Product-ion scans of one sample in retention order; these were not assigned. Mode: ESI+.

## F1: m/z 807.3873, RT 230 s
803.6448 (28), 708.2993 (23), 651.1178 (21), 563.0746 (24), 487.1801 (35), 479.2761 (33), 477.2304 (100), 474.2105 (30), 410.0980 (26), 405.1731 (28), 368.0454 (21), 350.1449 (20), 328.1266 (28), 326.1113 (29), 325.1066 (51), 321.2282 (31), 291.0275 (22), 217.1040 (35), 164.0643 (23), 163.0616 (44), 145.0486 (41), 127.0370 (25)

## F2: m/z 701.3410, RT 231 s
493.1896 (15), 478.2350 (25), 477.2275 (45), 475.2218 (20), 474.7222 (65), 474.2258 (100), 436.1107 (12), 409.1501 (31), 344.0847 (83), 338.1338 (12), 329.1275 (12), 328.1318 (20), 293.1102 (14), 269.3027 (12), 264.0629 (12), 263.0591 (41), 231.0202 (20), 191.0369 (23), 182.0301 (24), 170.0407 (12), 160.0229 (12), 145.0518 (14)

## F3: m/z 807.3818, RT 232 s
658.1830 (17), 623.2781 (19), 512.9958 (20), 499.1723 (18), 483.2885 (17), 479.2393 (24), 477.2253 (100), 351.2656 (22), 349.6801 (20), 347.0987 (17), 327.1228 (17), 326.1147 (19), 325.1135 (72), 321.8228 (18), 321.2283 (28), 289.0875 (18), 225.7446 (19), 207.0472 (28), 163.0587 (39), 145.0475 (61), 127.0358 (28), 85.0273 (18)

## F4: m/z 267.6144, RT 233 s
265.1121 (17), 261.0638 (14), 256.1051 (28), 249.0914 (18), 247.0996 (100), 233.1128 (14), 202.0149 (22), 201.0215 (13), 200.0460 (39), 191.0397 (14), 184.0848 (16), 177.0095 (14), 170.9947 (13), 154.0442 (21), 153.0293 (15), 152.0251 (19), 148.9863 (14), 128.9876 (16), 127.0360 (16), 110.9770 (18), 98.9765 (13), 91.0372 (16)

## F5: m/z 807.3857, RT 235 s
539.2036 (10), 512.1583 (10), 483.2924 (9), 477.3455 (10), 477.2351 (10), 477.2194 (17), 406.1580 (12), 343.1309 (9), 326.1208 (11), 325.1515 (20), 325.1127 (100), 321.2282 (16), 242.0477 (13), 176.9825 (10), 164.0633 (11), 163.0578 (39), 146.0477 (10), 145.0811 (9), 145.0499 (26), 127.0390 (12), 91.0353 (11), 85.0262 (10)

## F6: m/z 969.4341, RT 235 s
817.7785 (21), 739.2914 (16), 728.0319 (16), 649.2321 (17), 639.2792 (17), 508.9107 (17), 487.1667 (33), 477.2215 (22), 473.0854 (16), 461.0599 (17), 416.4753 (16), 326.1221 (19), 326.1128 (19), 325.1115 (100), 321.2262 (33), 315.1952 (17), 243.1004 (16), 241.9796 (16), 239.8752 (17), 177.1570 (25), 163.0604 (66), 145.0458 (18)

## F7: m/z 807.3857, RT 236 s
805.8666 (21), 677.2304 (30), 667.2874 (22), 611.0644 (22), 574.7296 (22), 573.1531 (23), 478.2458 (24), 477.2254 (21), 326.1179 (36), 325.1118 (100), 322.2379 (45), 321.2206 (20), 289.0924 (43), 263.0623 (28), 201.0073 (20), 181.0788 (22), 163.0626 (73), 145.0475 (84), 128.0396 (24), 127.0411 (35), 86.0301 (26), 85.0281 (23)

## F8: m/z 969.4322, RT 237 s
762.9207 (16), 649.2242 (20), 532.2740 (13), 525.1476 (14), 487.1645 (14), 483.2871 (21), 451.1507 (12), 392.1737 (16), 330.1933 (16), 326.1208 (14), 325.1114 (47), 321.2282 (38), 312.1041 (13), 309.0001 (15), 290.9970 (14), 271.0803 (14), 228.8497 (12), 170.9727 (14), 163.0608 (100), 147.1695 (14), 145.0504 (52), 97.0277 (14)

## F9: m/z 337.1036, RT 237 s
337.1047 (100), 321.0886 (10), 320.2911 (16), 319.2850 (17), 316.1772 (15), 313.0917 (14), 303.1743 (14), 298.2927 (4), 297.1641 (14), 290.1295 (14), 288.9995 (9), 263.0881 (14), 263.0011 (20), 257.1414 (21), 235.0107 (13), 223.0376 (22), 177.0169 (20), 158.0899 (17), 157.0492 (15), 151.0902 (19), 139.0299 (15), 122.9995 (18)

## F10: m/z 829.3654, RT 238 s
829.3670 (100), 825.9573 (27), 691.2763 (18), 680.2552 (23), 667.3132 (25), 593.8304 (21), 584.7048 (19), 562.2871 (20), 539.2000 (23), 505.2603 (26), 487.1903 (22), 478.2393 (21), 477.2278 (31), 395.0846 (24), 393.1929 (23), 391.0958 (20), 325.1015 (21), 312.1673 (20), 247.0964 (20), 201.0102 (18), 187.9975 (22), 127.0405 (22)

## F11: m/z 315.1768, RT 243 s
315.1809 (100), 299.2168 (21), 281.1751 (29), 278.7834 (17), 277.2652 (28), 277.0832 (29), 275.1507 (33), 273.1363 (42), 257.1308 (28), 245.1753 (16), 241.2194 (38), 219.0267 (37), 215.9688 (12), 190.9995 (32), 188.1501 (44), 187.0772 (47), 185.0813 (21), 176.9692 (37), 150.0679 (47), 95.0815 (9)

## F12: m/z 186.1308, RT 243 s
186.1305 (73), 181.1233 (37), 167.1044 (37), 165.1201 (19), 164.1133 (20), 163.1148 (100), 162.8087 (29), 145.1037 (26), 145.0595 (24), 141.0955 (27), 135.0872 (41), 133.1028 (24), 125.9538 (22), 99.0614 (24)

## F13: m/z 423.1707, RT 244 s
423.1689 (100), 381.0724 (37), 373.2120 (35), 363.1569 (40), 351.6567 (35), 351.1424 (37), 342.6523 (52), 342.1333 (49), 313.2182 (40), 299.1103 (40), 295.1454 (37), 287.1942 (41), 275.1442 (34), 270.1318 (60), 215.0612 (37), 201.0467 (44), 191.0431 (54), 182.0297 (44), 159.0011 (46), 128.0396 (43), 117.0926 (34), 99.1188 (46)

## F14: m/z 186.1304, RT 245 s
181.1233 (30), 177.0142 (24), 167.1015 (15), 163.9573 (17), 163.1140 (100), 163.0016 (15), 162.0107 (23), 143.8314 (9), 128.1003 (23), 125.9895 (28), 124.8429 (7), 103.0543 (16), 97.9860 (23)

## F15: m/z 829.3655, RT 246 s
829.3719 (100), 827.3561 (15), 672.1851 (20), 671.2473 (10), 668.3250 (27), 589.2319 (14), 585.2190 (13), 575.3062 (12), 538.0408 (10), 506.2514 (10), 505.2574 (17), 473.2064 (12), 411.0323 (10), 347.0936 (12), 342.1409 (12), 326.1152 (12), 325.1098 (12), 323.2222 (10), 307.1540 (13), 287.0998 (10), 277.0436 (12), 242.0445 (13)

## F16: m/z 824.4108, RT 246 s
822.1617 (24), 765.7288 (23), 689.1972 (22), 645.3271 (23), 628.9385 (18), 625.0309 (21), 556.6207 (17), 488.1617 (22), 423.1689 (19), 412.0486 (20), 347.0825 (17), 326.1201 (22), 325.2734 (25), 325.1143 (59), 225.0520 (18), 164.0592 (19), 163.1158 (19), 163.0822 (22), 163.0580 (100), 145.0496 (34), 127.0443 (17), 98.0254 (21)

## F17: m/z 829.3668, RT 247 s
829.3652 (100), 826.0043 (15), 810.4611 (12), 772.3223 (12), 741.2439 (16), 705.2599 (12), 672.2035 (12), 667.3061 (22), 589.6567 (11), 509.1451 (20), 505.2639 (27), 458.1446 (12), 410.9920 (13), 375.0192 (13), 359.1786 (13), 347.0951 (12), 325.1194 (13), 322.2365 (11), 291.7875 (11), 163.0599 (11), 145.0499 (14), 127.0405 (11)

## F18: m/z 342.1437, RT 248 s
342.1448 (100), 323.1151 (42), 309.2028 (38), 279.0327 (47), 267.1245 (38), 263.0591 (34), 261.1088 (95), 247.1717 (35), 242.0540 (62), 227.0548 (56), 221.0499 (33), 200.0418 (34), 198.9888 (38), 197.2231 (31), 191.0354 (41), 184.9138 (32), 182.9928 (45), 181.0307 (42), 170.9986 (44), 168.0298 (50), 163.0766 (41), 99.0444 (39)

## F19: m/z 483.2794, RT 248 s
450.0535 (42), 433.1514 (36), 426.1667 (25), 422.0277 (26), 342.1397 (30), 322.2723 (31), 322.2402 (24), 303.1882 (33), 297.2361 (29), 289.0908 (27), 253.0510 (26), 243.0137 (29), 241.0652 (24), 191.0464 (30), 164.0796 (28), 164.0567 (31), 163.0606 (100), 145.0546 (45), 129.0178 (32), 127.0394 (60), 91.0372 (30), 85.0263 (29)

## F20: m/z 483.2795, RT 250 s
481.1887 (29), 345.7063 (17), 342.2736 (23), 342.0015 (26), 325.1137 (29), 321.2204 (19), 318.1068 (19), 317.1042 (28), 313.1305 (29), 287.0562 (23), 270.1255 (29), 204.9870 (18), 203.0362 (21), 182.0325 (23), 165.0590 (24), 163.0582 (100), 153.1523 (28), 145.0498 (90), 127.0400 (68), 125.8780 (30), 97.0320 (35), 85.0289 (26)

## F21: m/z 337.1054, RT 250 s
337.1011 (100), 335.0154 (22), 320.2734 (14), 319.2815 (40), 316.1879 (40), 314.1409 (23), 313.1938 (23), 299.0898 (38), 295.0193 (51), 289.1314 (27), 286.9754 (23), 276.9809 (26), 203.0844 (31), 115.1155 (28), 109.1043 (52)

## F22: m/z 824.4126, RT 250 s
745.3311 (30), 649.2728 (31), 578.1186 (34), 561.5050 (34), 550.2047 (31), 539.2362 (36), 488.1870 (37), 487.1664 (33), 357.2073 (29), 327.1227 (35), 326.1122 (55), 325.1128 (81), 321.2297 (41), 284.1367 (39), 273.0872 (30), 225.0343 (31), 183.7909 (29), 177.0593 (31), 163.0581 (37), 145.0520 (100), 127.0383 (33), 91.0353 (61)

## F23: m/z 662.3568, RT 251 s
566.9873 (16), 531.9941 (13), 476.0868 (14), 423.1597 (14), 406.8154 (12), 342.1447 (15), 339.2092 (13), 326.1120 (26), 325.1134 (73), 322.2278 (14), 321.2294 (77), 263.0655 (13), 247.1186 (14), 226.1599 (12), 211.0626 (18), 187.0474 (15), 163.0595 (46), 145.0486 (100), 128.0418 (13), 127.0383 (46), 109.0254 (13), 85.0282 (30)

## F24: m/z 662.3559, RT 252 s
625.3356 (20), 624.3280 (40), 623.3305 (69), 437.1991 (17), 385.1202 (23), 367.1193 (18), 361.8097 (15), 350.1582 (15), 349.1542 (21), 332.1479 (15), 331.1432 (52), 325.1457 (15), 325.1132 (71), 321.2267 (61), 315.1989 (24), 315.1753 (36), 163.0608 (45), 145.0503 (100), 127.0382 (41), 97.0281 (15), 85.0304 (16), 82.8697 (18)

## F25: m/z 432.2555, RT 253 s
414.0772 (12), 393.1902 (8), 393.1271 (9), 389.2070 (4), 365.1260 (13), 313.1621 (12), 312.8878 (7), 312.7928 (5), 301.6740 (15), 235.9839 (9), 233.1159 (11), 227.9904 (7), 224.9895 (9), 187.9785 (13), 156.8625 (20), 145.0528 (14), 141.0676 (19), 140.0676 (100), 132.9562 (13), 81.0698 (12)

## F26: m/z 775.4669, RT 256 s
593.2010 (18), 587.2700 (18), 511.7358 (20), 506.2735 (16), 502.2417 (20), 487.1027 (16), 483.2770 (17), 375.1427 (23), 326.1078 (21), 325.1156 (36), 321.2226 (46), 303.6870 (19), 289.0839 (16), 271.1000 (23), 182.0808 (21), 163.0594 (100), 145.0488 (71), 132.1094 (16), 127.0418 (15), 99.0437 (21), 97.0274 (31), 85.0263 (17)

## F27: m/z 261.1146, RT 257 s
261.1136 (100), 251.1538 (41), 237.0264 (34), 231.0171 (18), 225.1595 (37), 219.0151 (27), 215.0321 (22), 214.1090 (35), 201.0017 (28), 170.9960 (21), 170.0299 (34), 140.0537 (33), 140.0255 (35), 128.9861 (41), 116.9830 (26), 101.0101 (42), 97.1005 (26)

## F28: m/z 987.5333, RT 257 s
743.8010 (5), 743.3945 (8), 535.1949 (5), 507.2697 (15), 506.2653 (34), 505.2625 (100), 504.2573 (6), 502.2570 (9), 453.1882 (5), 330.0054 (6), 326.1202 (5), 325.1178 (5), 321.2238 (7), 307.1193 (4), 284.0595 (5), 248.9752 (5), 236.8672 (5), 182.0324 (6), 164.0617 (8), 163.0563 (9), 146.0525 (5), 145.0511 (4)

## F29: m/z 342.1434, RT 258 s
342.1448 (46), 335.1828 (54), 331.9550 (5), 293.0489 (21), 292.8958 (23), 284.2037 (40), 282.2431 (13), 279.0426 (100), 275.0553 (51), 264.0693 (49), 263.0688 (52), 255.1393 (48), 242.0534 (36), 193.0797 (10), 191.0326 (30), 173.0272 (46), 163.0746 (64), 151.9884 (45), 149.0275 (34), 145.0452 (46)

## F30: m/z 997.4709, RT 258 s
936.4058 (16), 757.8116 (17), 726.2043 (15), 669.2920 (15), 667.3055 (23), 514.1761 (17), 510.1540 (18), 487.1764 (51), 452.1732 (18), 359.1768 (16), 344.1260 (17), 325.1139 (100), 290.0245 (24), 253.0731 (15), 164.0656 (16), 163.0613 (28), 145.0860 (16), 145.0487 (42), 127.0416 (36), 97.0271 (20), 91.0372 (17), 85.0245 (15)

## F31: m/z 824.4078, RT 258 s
764.1073 (39), 610.3178 (43), 597.7028 (44), 583.2649 (57), 514.1671 (38), 505.7139 (51), 487.1678 (49), 366.9898 (35), 344.1223 (37), 341.1674 (37), 319.8501 (43), 313.1445 (45), 307.1438 (48), 271.1098 (39), 263.8981 (39), 202.0121 (45), 201.0018 (45), 163.0555 (100), 145.0511 (80), 97.0261 (35), 95.0487 (35), 85.0245 (40)

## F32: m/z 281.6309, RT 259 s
279.8271 (13), 279.1291 (36), 279.0335 (26), 270.2432 (37), 270.1220 (100), 265.9044 (23), 265.1431 (25), 261.1196 (37), 247.2375 (21), 230.1177 (33), 219.0094 (28), 212.9965 (38), 201.0159 (27), 198.1037 (26), 171.8264 (29), 152.9876 (37), 140.0198 (30), 137.0562 (37), 135.1174 (25), 127.0383 (24), 113.1341 (36), 99.1189 (26)

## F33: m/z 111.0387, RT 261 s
108.1388 (9), 106.8937 (28), 99.0108 (100), 96.0074 (60), 88.0212 (61), 87.0058 (68), 83.0000 (47)

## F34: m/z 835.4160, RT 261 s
802.6533 (13), 777.0316 (15), 611.2316 (15), 597.7756 (18), 581.1674 (13), 505.2518 (13), 488.1588 (12), 487.1554 (13), 483.6557 (14), 437.6897 (16), 369.0301 (13), 325.1151 (48), 322.8865 (15), 311.3845 (13), 289.0925 (15), 258.0499 (14), 163.0592 (100), 146.0526 (18), 145.0510 (47), 127.0338 (15), 109.0295 (12), 85.0263 (25)

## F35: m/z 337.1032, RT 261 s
337.1041 (100), 335.1318 (25), 322.3366 (42), 302.0711 (60), 299.1310 (30), 296.1814 (35), 291.1191 (28), 275.2070 (60), 273.0773 (28), 247.1342 (28), 217.0982 (71), 151.0927 (39), 109.0981 (47)

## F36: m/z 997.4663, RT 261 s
949.3716 (17), 762.7560 (19), 673.3973 (17), 667.3082 (27), 519.3098 (18), 511.3273 (22), 506.2676 (19), 505.2624 (17), 488.1684 (29), 487.1613 (35), 437.6855 (19), 356.1635 (19), 349.2527 (31), 325.1624 (18), 325.1138 (100), 289.0897 (19), 279.1024 (18), 248.0132 (19), 163.0600 (76), 145.0507 (41), 141.0791 (26), 138.0588 (19)

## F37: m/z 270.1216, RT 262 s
258.1489 (100), 253.2154 (77), 243.0323 (66), 229.2197 (80), 228.9158 (49), 209.0773 (62), 177.0089 (69), 162.0664 (8), 147.0320 (21), 138.0284 (90), 135.1127 (58), 126.0007 (92), 113.0917 (52), 109.1001 (92)

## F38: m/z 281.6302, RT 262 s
280.0863 (14), 279.1311 (34), 275.1509 (12), 270.8381 (12), 270.1211 (100), 265.2692 (11), 261.1159 (30), 245.1599 (16), 243.0203 (13), 201.0067 (15), 200.0474 (15), 191.0326 (18), 183.0010 (29), 173.0350 (14), 170.0277 (26), 161.0279 (11), 158.9985 (15), 158.1723 (12), 140.0255 (16), 123.0215 (16), 111.0189 (13), 89.0095 (12)

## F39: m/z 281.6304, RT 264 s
280.0599 (36), 279.1291 (39), 279.0428 (48), 270.1217 (100), 265.2531 (35), 263.0850 (30), 261.2149 (36), 261.1172 (44), 247.2375 (23), 247.2031 (44), 246.9406 (44), 239.1462 (36), 232.0124 (50), 227.0609 (27), 201.0047 (33), 171.9906 (52), 170.0298 (53), 161.0457 (47), 158.9936 (51), 149.0567 (39), 143.0197 (41), 124.9941 (32)

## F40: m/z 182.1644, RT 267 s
165.1357 (70), 159.9646 (38), 158.1624 (33), 158.0949 (14), 157.9674 (8), 156.1382 (62), 148.9742 (18), 141.9583 (24), 139.9809 (31), 139.0369 (15), 138.1307 (100), 111.1342 (30), 111.1162 (48), 109.1002 (32), 98.9982 (28), 96.0943 (28), 80.9445 (28)

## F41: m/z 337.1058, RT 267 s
337.1044 (100), 331.9695 (23), 317.2068 (24), 301.3460 (11), 295.0466 (22), 292.1206 (23), 291.1361 (30), 251.0059 (46), 238.0130 (28), 237.0387 (31), 223.1416 (24), 207.0271 (17), 151.0976 (8)

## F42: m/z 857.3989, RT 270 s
857.3988 (100), 851.4097 (14), 770.3574 (16), 696.3647 (16), 618.6908 (15), 573.1867 (13), 550.1674 (13), 539.2732 (21), 533.3006 (32), 527.2592 (16), 489.1627 (18), 460.1812 (14), 437.1784 (16), 349.2602 (14), 349.0708 (20), 345.1263 (14), 343.2011 (20), 342.1339 (15), 325.1001 (21), 305.0797 (15), 289.0504 (18), 263.0592 (14)

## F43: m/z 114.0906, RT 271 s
114.0910 (100), 95.0487 (13)

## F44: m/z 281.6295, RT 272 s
270.1233 (100), 263.1172 (23), 261.1169 (54), 260.0209 (17), 258.0627 (20), 249.2013 (17), 243.0138 (20), 232.1517 (23), 216.0567 (16), 207.0214 (28), 201.0469 (22), 201.0046 (26), 200.0475 (22), 191.0354 (31), 186.1839 (28), 182.9943 (23), 178.0314 (23), 176.0449 (17), 170.0304 (30), 159.0014 (24), 139.1518 (16), 97.0261 (20)

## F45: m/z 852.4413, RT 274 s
819.4228 (13), 807.9911 (19), 721.6364 (14), 703.3137 (13), 673.3613 (15), 611.3104 (14), 518.2141 (14), 511.3098 (16), 487.1690 (19), 437.6944 (16), 387.2133 (14), 357.9479 (14), 350.2625 (15), 349.2563 (15), 326.1140 (21), 325.1121 (100), 271.0706 (14), 234.0517 (14), 163.0591 (61), 145.0494 (69), 127.0387 (27), 85.0292 (15)

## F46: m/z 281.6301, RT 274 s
270.1281 (38), 265.1074 (20), 265.0232 (40), 261.2662 (33), 261.1164 (100), 259.1049 (22), 258.0787 (33), 238.0130 (39), 237.0204 (26), 235.0016 (23), 231.1018 (26), 200.0503 (29), 195.0182 (48), 192.0397 (18), 191.0349 (31), 173.0141 (44), 170.9977 (32), 165.0590 (23), 162.0361 (29), 159.9928 (33), 149.1465 (29), 85.0281 (24)

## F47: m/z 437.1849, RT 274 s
437.1849 (100), 423.0726 (24), 379.1541 (21), 365.1640 (22), 357.6771 (22), 356.6578 (25), 356.1508 (35), 345.0856 (28), 344.0929 (30), 323.0795 (23), 289.0942 (26), 284.1367 (25), 263.0533 (29), 245.1257 (35), 237.0265 (28), 234.0548 (23), 215.0934 (27), 201.0032 (24), 191.0396 (26), 155.0600 (27), 119.0195 (26), 109.0275 (25)

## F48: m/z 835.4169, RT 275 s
511.3120 (9), 487.1637 (10), 350.2632 (8), 349.2567 (34), 326.1187 (28), 325.1128 (100), 289.0905 (11), 271.0856 (6), 187.0558 (4), 164.0674 (7), 163.0599 (72), 146.0552 (6), 145.0489 (64), 127.0398 (14), 85.0278 (7)

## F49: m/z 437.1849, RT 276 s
437.1861 (71), 416.2691 (71), 372.3068 (70), 365.6774 (77), 344.0861 (66), 293.1479 (72), 272.0651 (72), 261.0304 (62), 251.0628 (62), 245.1633 (74), 242.0480 (79), 231.0216 (70), 202.0179 (69), 201.0089 (67), 200.0428 (91), 197.0336 (64), 195.0184 (79), 191.0397 (69), 161.0231 (100), 158.9944 (66), 151.0097 (70), 146.0215 (83)

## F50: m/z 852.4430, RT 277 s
808.0032 (21), 698.4092 (20), 528.3420 (17), 511.4081 (20), 487.1663 (21), 438.1852 (15), 356.6555 (16), 350.0672 (18), 349.2646 (37), 344.0932 (27), 327.1878 (17), 325.1126 (100), 288.0746 (23), 284.1336 (16), 272.0634 (17), 269.1137 (15), 200.7709 (17), 164.0696 (15), 163.0601 (44), 146.0527 (19), 145.0502 (55), 97.0262 (16)

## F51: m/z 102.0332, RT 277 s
100.0335 (25), 97.0478 (13), 97.0284 (60), 91.0620 (12), 88.0216 (100), 84.9531 (11), 81.9314 (14), 79.0174 (67)

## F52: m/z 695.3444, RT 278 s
695.3455 (100), 693.4157 (14), 692.8138 (12), 692.3586 (14), 613.1450 (14), 598.0915 (12), 559.1472 (14), 540.1828 (14), 534.3000 (15), 533.3096 (16), 533.2817 (22), 521.2505 (16), 509.1327 (16), 505.2555 (21), 371.2292 (12), 350.2602 (15), 349.0743 (11), 293.1748 (13), 217.1304 (13), 190.0063 (14), 182.0352 (14), 163.0550 (14)

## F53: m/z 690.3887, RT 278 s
677.9653 (11), 616.6451 (14), 549.2583 (14), 511.3169 (16), 474.0200 (12), 446.2196 (10), 405.3412 (24), 349.2541 (55), 328.0762 (11), 326.1180 (25), 325.1124 (26), 312.1532 (11), 290.0888 (13), 267.0010 (15), 219.0151 (13), 163.0583 (35), 145.0487 (100), 128.0351 (14), 127.0405 (13), 109.0271 (18), 98.0293 (16), 86.0283 (11)

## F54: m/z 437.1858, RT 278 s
437.1857 (100), 399.1095 (46), 365.2285 (41), 356.1709 (45), 323.1544 (41), 279.0453 (51), 272.0828 (64), 268.8037 (54), 263.0720 (57), 243.0137 (45), 238.0375 (37), 233.0521 (62), 212.1152 (59), 205.0837 (55), 204.7678 (65), 200.0390 (65), 196.9747 (41), 182.0316 (99), 179.0355 (45), 165.0155 (41), 144.0294 (60), 85.0611 (70)

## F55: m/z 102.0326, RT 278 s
88.0219 (100), 85.0629 (30), 84.9603 (37), 79.8927 (29), 79.0067 (40)

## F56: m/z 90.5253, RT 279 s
88.0238 (100), 79.0155 (43)

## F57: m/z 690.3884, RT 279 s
690.3882 (13), 683.4480 (18), 614.2634 (13), 607.2620 (12), 400.3457 (17), 370.1691 (13), 349.2582 (25), 338.3495 (12), 331.0718 (21), 327.1146 (22), 326.1095 (23), 325.1129 (100), 290.2006 (12), 247.0718 (12), 198.9636 (13), 181.0174 (12), 163.0586 (82), 145.0812 (16), 145.0491 (67), 127.0369 (38), 115.0409 (12), 85.0272 (13)

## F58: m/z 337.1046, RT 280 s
337.1060 (100), 335.2156 (19), 319.2993 (22), 318.1671 (17), 316.1455 (26), 314.1832 (26), 314.1374 (37), 313.1446 (32), 307.1752 (33), 306.8338 (4), 296.1746 (31), 294.1765 (23), 287.0327 (34), 277.0868 (37), 275.2598 (16), 275.1444 (16), 257.0801 (29), 164.0644 (38), 161.1289 (39), 145.0500 (29), 114.0897 (41), 85.0281 (42)

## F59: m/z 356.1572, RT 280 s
356.1601 (100), 316.1916 (12), 303.1849 (12), 297.1746 (12), 284.1335 (15), 275.1382 (12), 263.0593 (13), 243.1627 (16), 242.0514 (12), 227.1298 (13), 219.0138 (12), 191.0437 (12), 189.0045 (12), 182.9907 (13), 182.0406 (17), 176.0371 (15), 170.0387 (14), 159.8772 (13), 149.0276 (17), 145.0477 (13), 127.0415 (21), 97.0281 (14)

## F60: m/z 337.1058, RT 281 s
337.1030 (57), 335.2230 (16), 303.2368 (18), 299.1381 (11), 297.1095 (15), 291.1260 (31), 275.1511 (24), 261.1154 (26), 257.0993 (10), 249.1041 (13), 235.0687 (23), 183.0909 (22), 180.0852 (20), 163.0605 (51), 146.0551 (26), 145.0490 (100), 145.0118 (23), 128.0442 (24), 127.0367 (59), 99.1150 (26), 97.0242 (52), 85.0373 (19)

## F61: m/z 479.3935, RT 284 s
341.1968 (4), 325.1118 (4), 163.0870 (5), 163.0600 (66), 157.0796 (7), 145.0497 (100), 127.0380 (26), 115.0393 (4), 97.0280 (5), 85.0272 (24)

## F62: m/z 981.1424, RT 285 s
855.9112 (50), 753.2980 (42), 733.5302 (45), 727.2816 (39), 696.3558 (42), 692.3380 (51), 661.0883 (44), 656.8424 (41), 639.7994 (39), 521.7365 (43), 421.2400 (40), 411.9642 (41), 397.0114 (44), 387.2148 (68), 344.1113 (49), 341.7074 (44), 339.1595 (100), 323.1759 (61), 319.0152 (45), 242.0478 (61), 163.0119 (40), 145.0477 (54)

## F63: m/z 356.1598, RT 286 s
356.1591 (100), 341.1712 (18), 315.1849 (15), 309.0422 (21), 266.1313 (22), 263.0625 (42), 257.1439 (18), 251.0474 (17), 242.1036 (21), 242.0634 (24), 234.0549 (24), 215.2598 (15), 201.0127 (32), 191.0465 (30), 182.0307 (39), 178.1297 (16), 172.0011 (20), 170.9936 (27), 161.0331 (26), 146.0190 (23), 145.0477 (20), 98.9765 (15)

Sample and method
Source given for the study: Homo sapiens
Acquired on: maXis
Method: UPLC-Q-TOF maXis positive mode
Material: personal beauty product
Dataset: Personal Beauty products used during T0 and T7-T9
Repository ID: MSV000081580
